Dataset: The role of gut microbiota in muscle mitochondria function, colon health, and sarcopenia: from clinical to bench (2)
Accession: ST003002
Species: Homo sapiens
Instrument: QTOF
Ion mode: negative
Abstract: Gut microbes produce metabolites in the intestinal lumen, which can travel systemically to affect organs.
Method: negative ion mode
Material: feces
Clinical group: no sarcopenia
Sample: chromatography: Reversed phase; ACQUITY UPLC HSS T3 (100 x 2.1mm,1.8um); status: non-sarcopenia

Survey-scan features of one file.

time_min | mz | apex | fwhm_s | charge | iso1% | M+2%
9.98 | 345.243 | 2.8e2 | 5 | - | - | -
9.99 | 227.201 | 6.3e2 | 10 | - | - | -
9.99 | 436.178 | 5.4e2 | 4 | - | - | -
10.00 | 266.150 | 4.1e2 | 6 | - | - | -
10.00 | 955.967 | 4.0e2 | 35 | - | - | -
10.00 | 199.850 | 3.4e2 | 9 | - | - | -
10.00 | 114.989 | 3.1e2 | 9 | - | - | -
10.02 | 225.185 | 1.4e3 | 3 | - | - | -
10.02 | 101.002 | 3.3e2 | 3 | - | - | -
10.03 | 236.816 | 3.8e2 | 5 | - | - | -
10.03 | 612.893 | 3.3e2 | 6 | - | - | -
10.04 | 271.227 | 5.7e2 | 2 | - | - | -
10.04 | 249.963 | 3.4e2 | 8 | - | - | -
10.04 | 209.948 | 3.0e2 | 7 | - | - | -
10.04 | 541.318 | 3.0e2 | 6 | - | - | -
10.06 | 197.963 | 5.0e2 | 36 | - | - | -
10.06 | 263.202 | 3.4e2 | 2 | - | - | -
10.08 | 138.890 | 3.4e2 | 5 | - | - | -
10.08 | 248.903 | 3.3e2 | 4 | - | - | -
10.09 | 382.220 | 1.0e3 | 4 | - | - | -
10.09 | 379.246 | 8.1e2 | 5 | - | - | -
10.09 | 595.491 | 3.6e2 | 2 | - | - | -
10.10 | 153.868 | 1.9e3 | 7 | - | - | -
10.10 | 387.274 | 4.0e2 | 2 | - | - | -
10.10 | 155.865 | 1.6e3 | 7 | - | - | -
10.10 | 255.791 | 8.3e2 | 22 | - | - | -
10.10 | 355.201 | 3.7e2 | 3 | - | - | -
10.10 | 433.217 | 2.7e2 | 3 | - | - | -
10.11 | 363.230 | 3.1e2 | 2 | - | - | -
10.12 | 213.186 | 9.7e2 | 3 | - | - | -
10.13 | 227.201 | 4.5e2 | 6 | - | - | -
10.14 | 174.967 | 3.3e2 | 7 | - | - | -
10.15 | 295.228 | 2.8e2 | 3 | - | - | -
10.15 | 201.906 | 6.0e2 | 34 | - | - | -
10.19 | 146.966 | 1.1e3 | 30 | - | - | -
10.19 | 410.288 | 3.0e2 | 2 | - | - | -
10.20 | 249.963 | 4.1e2 | 13 | - | - | -
10.20 | 236.816 | 3.1e2 | 4 | - | - | -
10.20 | 817.312 | 4.7e2 | 2 | - | - | -
10.20 | 333.205 | 2.9e2 | 3 | - | - | -
10.23 | 350.269 | 1.3e3 | 3 | - | - | -
10.23 | 413.264 | 9.2e2 | 4 | - | - | -
10.23 | 507.313 | 4.4e2 | 6 | - | - | -
10.23 | 450.194 | 4.2e2 | 2 | - | - | -
10.26 | 253.793 | 1.1e3 | 7 | - | - | -
10.26 | 481.297 | 4.6e2 | 22 | - | - | -
10.26 | 248.902 | 3.5e2 | 5 | - | - | -
10.27 | 371.258 | 4.9e2 | 8 | - | - | -
10.29 | 217.854 | 3.1e2 | 4 | - | - | -
10.29 | 983.989 | 3.7e2 | 24 | - | - | -
10.33 | 786.838 | 2.4e2 | 5 | - | - | -
10.34 | 199.850 | 4.5e2 | 8 | - | - | -
10.34 | 234.819 | 9.5e2 | 14 | - | - | -
10.35 | 601.415 | 5.8e2 | 2 | - | - | -
10.35 | 96.959 | 3.2e2 | 5 | - | - | -
10.36 | 538.420 | 4.4e2 | 2 | - | - | -
10.36 | 114.990 | 3.1e2 | 6 | - | - | -
10.38 | 358.295 | 6.4e2 | 5 | - | - | -
10.38 | 239.201 | 5.2e2 | 6 | - | - | -
10.39 | 398.199 | 7.7e2 | 3 | - | - | -
10.39 | 499.308 | 5.7e2 | 6 | - | - | -
10.39 | 311.168 | 4.6e2 | 22 | - | - | -
10.39 | 451.199 | 1.6e3 | 3 | - | - | -
10.39 | 553.118 | 1.1e3 | 5 | - | - | -
10.39 | 361.270 | 5.5e2 | 3 | - | - | -
10.39 | 172.954 | 4.3e2 | 2 | - | - | -
10.40 | 301.216 | 9.5e2 | 3 | - | - | -
10.40 | 415.295 | 5.2e2 | 6 | - | - | -
10.40 | 82.954 | 5.0e2 | 5 | - | - | -
10.41 | 408.266 | 1.4e3 | 3 | - | - | -
10.41 | 413.183 | 6.2e2 | 4 | - | - | -
10.42 | 554.120 | 4.9e2 | 4 | - | - | -
10.42 | 410.264 | 4.1e2 | 2 | - | - | -
10.43 | 435.285 | 9.6e2 | 3 | - | - | -
10.44 | 631.492 | 6.3e2 | 8 | - | - | -
10.44 | 283.263 | 4.3e2 | 4 | - | - | -
10.44 | 199.804 | 3.4e2 | 22 | - | - | -
10.45 | 153.868 | 8.9e2 | 4 | - | - | -
10.45 | 103.977 | 4.1e2 | 18 | - | - | -
10.46 | 197.963 | 3.2e2 | 2 | - | - | -
10.47 | 155.865 | 6.6e2 | 5 | - | - | -
10.49 | 113.926 | 5.4e2 | 7 | - | - | -
10.49 | 313.193 | 1.0e3 | 4 | - | - | -
10.49 | 83.931 | 6.0e2 | 7 | - | - | -
10.49 | 315.190 | 4.4e2 | 3 | - | - | -
10.49 | 84.938 | 4.0e2 | 7 | - | - | -
10.49 | 249.963 | 3.5e2 | 4 | - | - | -
10.49 | 359.219 | 3.4e2 | 4 | - | - | -
10.50 | 375.147 | 1.6e3 | 2 | - | - | -
10.50 | 577.421 | 5.9e2 | 3 | - | - | -
10.50 | 160.938 | 5.4e2 | 13 | - | - | -
10.50 | 159.918 | 4.4e2 | 4 | - | - | -
10.51 | 97.931 | 1.2e3 | 6 | - | - | -
10.51 | 482.220 | 5.1e2 | 2 | - | - | -
10.51 | 212.910 | 4.7e2 | 5 | - | - | -
10.51 | 82.954 | 3.4e2 | 3 | - | - | -
10.52 | 138.890 | 1.4e3 | 10 | - | - | -
10.52 | 382.295 | 6.1e2 | 4 | - | - | -
10.52 | 385.168 | 4.1e2 | 4 | - | - | -
10.54 | 445.290 | 2.9e2 | 3 | - | - | -
10.54 | 553.117 | 7.1e2 | 4 | - | - | -
10.54 | 409.250 | 5.8e2 | 3 | - | - | -
10.55 | 373.273 | 7.4e2 | 3 | - | - | -
10.56 | 59.015 | 7.9e2 | 3 | - | - | -
10.56 | 627.431 | 7.3e2 | 3 | - | - | -
10.57 | 285.242 | 1.1e3 | 3 | - | - | -
10.57 | 564.436 | 4.0e2 | 2 | - | - | -
10.58 | 321.218 | 5.0e2 | 6 | - | - | -
10.59 | 271.227 | 1.1e3 | 4 | - | - | -
10.59 | 236.816 | 6.2e2 | 13 | - | - | -
10.61 | 473.267 | 5.2e2 | 3 | - | - | -
10.61 | 253.793 | 3.9e2 | 5 | - | - | -
10.61 | 628.869 | 3.0e2 | 3 | - | - | -
10.62 | 227.201 | 1.0e3 | 4 | - | - | -
10.62 | 235.820 | 2.9e2 | 11 | - | - | -
10.63 | 155.865 | 4.8e2 | 5 | - | - | -
10.63 | 955.967 | 4.3e2 | 28 | - | - | -
10.63 | 212.910 | 4.1e2 | 19 | - | - | -
10.63 | 255.791 | 2.9e2 | 2 | - | - | -
10.64 | 239.201 | 1.3e3 | 3 | - | - | -
10.64 | 265.217 | 4.3e2 | 3 | - | - | -
10.66 | 387.285 | 1.9e3 | 3 | 1 | 21 | -
10.66 | 384.311 | 7.2e2 | 3 | - | - | -
10.69 | 248.905 | 3.6e2 | 6 | - | - | -
10.70 | 786.838 | 2.8e2 | 4 | - | - | -
10.74 | 441.295 | 7.9e2 | 3 | - | - | -
10.74 | 249.963 | 4.0e2 | 11 | - | - | -
10.76 | 327.232 | 7.6e2 | 3 | - | - | -
10.76 | 654.306 | 3.7e2 | 6 | - | - | -
10.77 | 401.264 | 5.7e2 | 9 | - | - | -
10.78 | 303.232 | 1.0e3 | 3 | - | - | -
10.78 | 599.365 | 8.9e2 | 12 | - | - | -
10.81 | 160.938 | 2.9e2 | 9 | - | - | -
10.83 | 101.925 | 3.3e2 | 6 | - | - | -
10.83 | 155.865 | 3.2e2 | 9 | - | - | -
10.83 | 982.987 | 1.9e3 | 35 | 1 | 23 | -
10.87 | 365.245 | 3.8e2 | 2 | - | - | -
10.88 | 415.279 | 4.7e2 | 2 | - | - | -
10.88 | 309.279 | 3.3e2 | 5 | - | - | -
10.88 | 249.963 | 3.9e2 | 11 | - | - | -
10.88 | 253.794 | 3.2e2 | 9 | - | - | -
10.92 | 303.232 | 6.1e2 | 3 | - | - | -
10.95 | 241.216 | 1.4e3 | 3 | - | - | -
10.95 | 113.926 | 4.8e2 | 18 | - | - | -
10.96 | 415.279 | 4.2e2 | 2 | - | - | -
10.96 | 235.820 | 4.2e2 | 13 | - | - | -
10.98 | 159.919 | 4.7e2 | 10 | - | - | -
10.98 | 234.819 | 1.7e3 | 15 | - | - | -
10.98 | 162.913 | 6.7e2 | 17 | - | - | -
10.99 | 178.844 | 4.8e2 | 2 | - | - | -
11.01 | 258.864 | 1.5e3 | 3 | - | - | -
11.01 | 199.851 | 1.2e3 | 2 | - | - | -
11.01 | 214.859 | 7.1e2 | 2 | - | - | -
11.01 | 83.931 | 5.5e2 | 11 | - | - | -
11.01 | 86.954 | 5.3e2 | 11 | - | - | -
11.01 | 365.245 | 4.2e2 | 6 | - | - | -
11.03 | 561.084 | 1.1e3 | 5 | 1 | 57 | -
11.03 | 497.256 | 8.7e2 | 4 | - | - | -
11.03 | 96.959 | 4.4e2 | 8 | - | - | -
11.03 | 581.453 | 3.4e2 | 3 | - | - | -
11.03 | 781.302 | 1.1e3 | 4 | 1 | 53 | -
11.03 | 529.118 | 7.8e2 | 4 | 1 | 49 | -
11.03 | 335.167 | 4.5e2 | 3 | - | - | -
11.03 | 94.981 | 3.4e2 | 2 | - | - | -
11.04 | 200.857 | 5.5e2 | 5 | - | - | -
11.04 | 59.015 | 4.1e2 | 2 | - | - | -
11.04 | 361.234 | 4.0e2 | 3 | - | - | -
11.04 | 275.168 | 3.0e2 | 2 | - | - | -
11.05 | 423.347 | 6.9e2 | 3 | - | - | -
11.05 | 297.152 | 5.1e2 | 4 | - | - | -
11.05 | 172.954 | 3.4e2 | 3 | - | - | -
11.06 | 465.302 | 1.4e3 | 4 | 1 | 28 | -
11.06 | 453.214 | 9.8e2 | 4 | - | - | -
11.06 | 293.178 | 8.4e2 | 4 | - | - | -
11.07 | 82.954 | 6.4e2 | 6 | - | - | -
11.07 | 339.199 | 5.7e2 | 5 | - | - | -
11.08 | 97.931 | 9.5e2 | 13 | - | - | -
11.08 | 341.142 | 6.5e2 | 3 | - | - | -
11.08 | 557.137 | 5.8e2 | 5 | - | - | -
11.08 | 441.136 | 4.6e2 | 3 | - | - | -
11.08 | 156.944 | 1.9e3 | 9 | - | - | -
11.08 | 84.939 | 1.2e3 | 11 | - | - | -
11.08 | 101.925 | 7.7e2 | 9 | - | - | -
11.08 | 112.933 | 4.9e2 | 3 | - | - | -
11.09 | 214.859 | 5.7e2 | 2 | - | - | -
11.09 | 523.270 | 5.0e2 | 6 | - | - | -
11.10 | 258.864 | 1.3e3 | 6 | - | - | -
11.10 | 199.850 | 1.0e3 | 5 | - | - | -
11.11 | 340.866 | 1.1e3 | 5 | - | - | -
11.11 | 769.861 | 2.5e2 | 4 | - | - | -
11.12 | 113.926 | 5.4e2 | 15 | - | - | -
11.13 | 236.816 | 8.0e2 | 9 | - | - | -
11.13 | 178.843 | 5.5e2 | 10 | - | - | -
11.14 | 138.890 | 7.1e2 | 11 | - | - | -
11.14 | 316.778 | 3.8e2 | 4 | - | - | -
11.14 | 259.864 | 3.6e2 | 4 | - | - | -
11.18 | 162.913 | 7.4e2 | 12 | - | - | -
11.19 | 235.819 | 5.5e2 | 7 | - | - | -
11.20 | 469.911 | 2.7e2 | 7 | - | - | -
11.22 | 455.209 | 7.9e2 | 3 | - | - | -
